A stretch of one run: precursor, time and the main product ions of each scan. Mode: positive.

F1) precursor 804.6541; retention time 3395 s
data <- data.frame(masses = c(245.2438, 442.7719, 446.4382, 624.6323, 627.0419, 642.6858, 712.2919),
  heights = c(6, 8, 3, 100, 5, 38, 6))

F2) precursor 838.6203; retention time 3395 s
data <- data.frame(masses = c(184.0124, 185.0231, 186.0762, 653.5751),
  heights = c(100, 11, 3, 13))

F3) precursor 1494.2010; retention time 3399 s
data <- data.frame(masses = c(746.7017, 747.6257, 748.6031, 760.6445, 761.6433, 762.7206, 929.7720, 930.7225, 931.7758, 1434.1697, 1435.2356),
  heights = c(89, 100, 22, 14, 18, 3, 7, 10, 3, 4, 2))

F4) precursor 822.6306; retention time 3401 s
data <- data.frame(masses = c(183.9850, 185.0575, 186.0466, 508.4014, 639.7561, 642.7368, 644.8972, 660.6932, 681.6368, 763.5647, 779.4789, 804.8387),
  heights = c(100, 6, 6, 6, 6, 18, 2, 12, 2, 11, 3, 4))

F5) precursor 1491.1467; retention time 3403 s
data <- data.frame(masses = c(649.5006, 720.8470, 721.6179, 744.6843, 745.7992, 746.6255, 747.6485, 758.7433, 759.7738, 760.8849, 761.7429, 830.9971, 868.6447, 869.6892, 927.7697, 929.7118, 1200.0385, 1431.3303, 1432.1489),
  heights = c(2, 4, 5, 72, 27, 100, 27, 12, 6, 10, 4, 3, 2, 2, 8, 6, 2, 5, 3))

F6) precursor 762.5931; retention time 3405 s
data <- data.frame(masses = c(165.9630, 184.0060, 184.8821, 185.9256, 582.9535, 600.5776, 707.7114, 719.3348, 747.4756),
  heights = c(3, 100, 6, 3, 3, 3, 3, 4, 2))

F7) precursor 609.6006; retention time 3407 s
data <- data.frame(masses = c(189.1508, 241.2187, 280.2697, 289.1359, 307.2657, 325.3307, 343.2757, 369.3970, 393.3445, 423.4621, 441.3829, 445.1841, 479.4891, 515.4682, 519.5594, 537.5414, 545.4637, 550.4106, 551.6005, 553.4737, 579.3051, 591.6403),
  heights = c(3, 4, 5, 3, 4, 6, 5, 7, 3, 31, 6, 4, 4, 5, 9, 22, 3, 3, 100, 5, 4, 33))

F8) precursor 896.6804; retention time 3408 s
data <- data.frame(masses = c(432.5175, 490.5881, 529.6062, 536.5531, 549.2663, 564.2164, 566.9187, 588.5153, 590.1984, 595.6606, 651.6130, 655.5828, 711.5886, 713.5206, 748.2035, 752.0369, 809.5334, 810.7214, 836.3660, 878.8741, 881.2549, 892.2203),
  heights = c(16, 9, 15, 10, 14, 16, 10, 11, 11, 15, 15, 15, 100, 15, 11, 18, 30, 11, 12, 27, 20, 11))

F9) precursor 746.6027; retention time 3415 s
data <- data.frame(masses = c(184.0011, 604.5873, 605.5703),
  heights = c(100, 12, 10))

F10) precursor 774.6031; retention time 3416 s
data <- data.frame(masses = c(184.0134, 386.3062, 509.3889, 633.5836, 651.6316, 731.5638, 732.3884),
  heights = c(11, 11, 5, 13, 8, 100, 2))

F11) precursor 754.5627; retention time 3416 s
data <- data.frame(masses = c(266.2817, 267.2618, 364.3049, 365.2609, 366.2361, 389.3104, 390.2914, 391.2906, 613.5796, 735.5554, 736.5946),
  heights = c(2, 3, 95, 100, 30, 29, 51, 22, 7, 20, 22))

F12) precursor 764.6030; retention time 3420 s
data <- data.frame(masses = c(184.0074, 184.9994, 185.9646),
  heights = c(100, 26, 11))

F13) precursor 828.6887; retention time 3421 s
data <- data.frame(masses = c(95.0852, 98.9187, 111.1296, 132.1542, 150.0681, 155.0483, 184.0728, 185.0773, 186.0770, 198.9801, 382.7917, 407.4342, 702.7642, 731.6509),
  heights = c(5, 4, 5, 5, 5, 5, 100, 11, 7, 5, 6, 6, 6, 6))

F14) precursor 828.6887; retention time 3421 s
data <- data.frame(masses = c(184.0008, 413.3768, 416.2487, 586.9924, 642.2228, 643.6534, 648.6125, 666.7440, 677.8799, 686.8125, 687.7227, 704.7247, 736.2567, 769.5374, 770.6669, 785.7931, 810.7124, 811.8684, 828.7001),
  heights = c(2, 2, 5, 2, 2, 3, 3, 5, 2, 2, 10, 2, 3, 11, 3, 6, 100, 2, 16))

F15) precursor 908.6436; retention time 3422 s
data <- data.frame(masses = c(219.9555, 290.3277, 488.2410, 542.4348, 600.5811, 622.3074, 633.6218, 656.1948, 754.8542, 784.8848, 849.6094, 853.3239, 864.7021, 873.0514, 890.7587, 891.7957),
  heights = c(17, 25, 31, 17, 100, 14, 19, 18, 26, 17, 20, 43, 21, 57, 13, 64))

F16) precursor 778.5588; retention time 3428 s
data <- data.frame(masses = c(198.0758, 213.2002, 312.3777, 385.3043, 386.2762, 387.2907, 390.3512, 391.1900, 392.3176, 393.4581, 394.3321, 760.6567, 762.8480),
  heights = c(13, 8, 12, 18, 46, 32, 6, 5, 47, 86, 97, 100, 5))

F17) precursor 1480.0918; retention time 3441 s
data <- data.frame(masses = c(385.3010, 386.4761, 387.3172, 389.1756, 390.3912, 391.3475, 392.3412, 393.4083, 509.4672, 637.5323, 702.6418, 703.6010, 704.6812, 762.8627, 775.7124, 776.6987, 777.6519, 778.5256, 950.9249, 953.9657, 1000.9639, 1026.9081),
  heights = c(25, 21, 7, 7, 11, 9, 36, 12, 7, 14, 12, 21, 17, 10, 7, 61, 100, 84, 7, 7, 9, 6))

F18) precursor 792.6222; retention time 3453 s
data <- data.frame(masses = c(124.9995, 184.0728, 185.0764, 186.0771, 187.0805),
  heights = c(2, 100, 43, 42, 9))

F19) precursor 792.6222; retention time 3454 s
data <- data.frame(masses = c(184.0157, 184.9733, 186.0015, 186.9978, 468.3433, 612.5610, 651.5868, 652.4711, 694.7667, 749.6471),
  heights = c(100, 44, 47, 9, 2, 2, 64, 3, 3, 15))

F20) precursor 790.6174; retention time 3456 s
data <- data.frame(masses = c(184.0112, 184.9974, 186.0005, 526.5512),
  heights = c(100, 27, 12, 3))

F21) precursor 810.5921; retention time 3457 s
data <- data.frame(masses = c(146.9814, 184.0729, 265.2519, 467.2524, 605.5487, 627.5312, 751.5224, 810.5966),
  heights = c(100, 8, 3, 4, 42, 73, 20, 7))

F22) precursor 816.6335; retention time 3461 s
data <- data.frame(masses = c(184.1171, 185.1275, 186.2165, 674.7681, 675.7550, 693.5773, 773.5609),
  heights = c(100, 59, 12, 12, 48, 8, 39))

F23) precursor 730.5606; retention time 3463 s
data <- data.frame(masses = c(95.0852, 96.0888, 97.1012, 109.1009, 121.1006, 135.1168, 248.2457, 266.2549, 292.2991, 293.3033, 294.3066, 339.2884, 340.2919, 341.2945, 390.2753, 391.2787, 392.2816),
  heights = c(5, 3, 4, 4, 3, 4, 2, 3, 7, 7, 3, 65, 100, 59, 9, 17, 9))

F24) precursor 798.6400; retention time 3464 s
data <- data.frame(masses = c(91.0542, 93.0697, 95.0853, 97.0644, 107.0851, 109.1008, 117.0704, 119.0847, 120.9657, 121.1006, 124.9987, 135.1163, 145.9977, 164.0078, 176.9913, 184.0726, 185.0778, 307.2985, 445.2627, 487.2202, 657.5192, 675.5302),
  heights = c(3, 3, 6, 3, 3, 4, 3, 2, 29, 4, 5, 3, 3, 19, 5, 100, 3, 10, 3, 9, 10, 3))

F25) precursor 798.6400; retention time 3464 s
data <- data.frame(masses = c(407.3414, 414.3467, 505.3625, 617.3436, 618.7797, 655.6419, 657.7266, 675.7188, 755.5305, 756.5060, 780.5906),
  heights = c(3, 4, 4, 4, 6, 2, 17, 16, 100, 14, 4))

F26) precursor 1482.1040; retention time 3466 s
data <- data.frame(masses = c(340.3867, 390.3206, 392.4000, 393.4540, 587.5355, 588.5032, 589.7526, 612.6818, 728.5760, 729.4877, 730.7144, 752.5740, 753.5978, 754.6929, 978.9326, 980.0316, 980.9355, 1000.9626, 1002.0380, 1002.8999, 1224.7227, 1341.1476),
  heights = c(8, 33, 29, 25, 6, 14, 17, 6, 14, 30, 25, 51, 100, 46, 7, 11, 26, 9, 23, 9, 9, 10))

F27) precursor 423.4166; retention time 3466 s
data <- data.frame(masses = c(97.1109, 99.0747, 137.0791, 153.1280, 167.1573, 171.1116, 176.9832, 181.1100, 185.2285, 191.9298, 209.1761, 255.3062, 349.3867, 370.4281),
  heights = c(19, 8, 11, 13, 8, 10, 13, 13, 24, 15, 32, 26, 100, 17))

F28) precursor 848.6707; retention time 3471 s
data <- data.frame(masses = c(184.0445, 478.1868, 511.3287, 550.3701, 592.5377, 637.5370, 751.8546, 792.6481, 793.4133, 811.2415, 820.8549, 830.5565),
  heights = c(100, 23, 40, 64, 61, 39, 21, 14, 16, 33, 46, 16))

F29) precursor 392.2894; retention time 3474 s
data <- data.frame(masses = c(294.3153, 295.3188, 392.2921),
  heights = c(100, 10, 92))

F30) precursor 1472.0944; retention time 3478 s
data <- data.frame(masses = c(361.2742, 392.2224, 484.4022, 579.5137, 611.6332, 720.5580, 721.4216, 752.5127, 753.2302, 970.9296),
  heights = c(7, 32, 2, 91, 7, 57, 2, 100, 3, 27))

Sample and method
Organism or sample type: Mus musculus
Instrument: LTQ Orbitrap Velos
Sample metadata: material: brain cortex; extract: MPLEx chloroform/methanol, lipid phase; treatment: wild-type West Nile virus; method: LC-MS/MS lipidomics, positive mode, C18 150 mm; strain: C57BL/6J; time: 6 days
Study: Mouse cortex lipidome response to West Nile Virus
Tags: omics, lipidomics, WNV
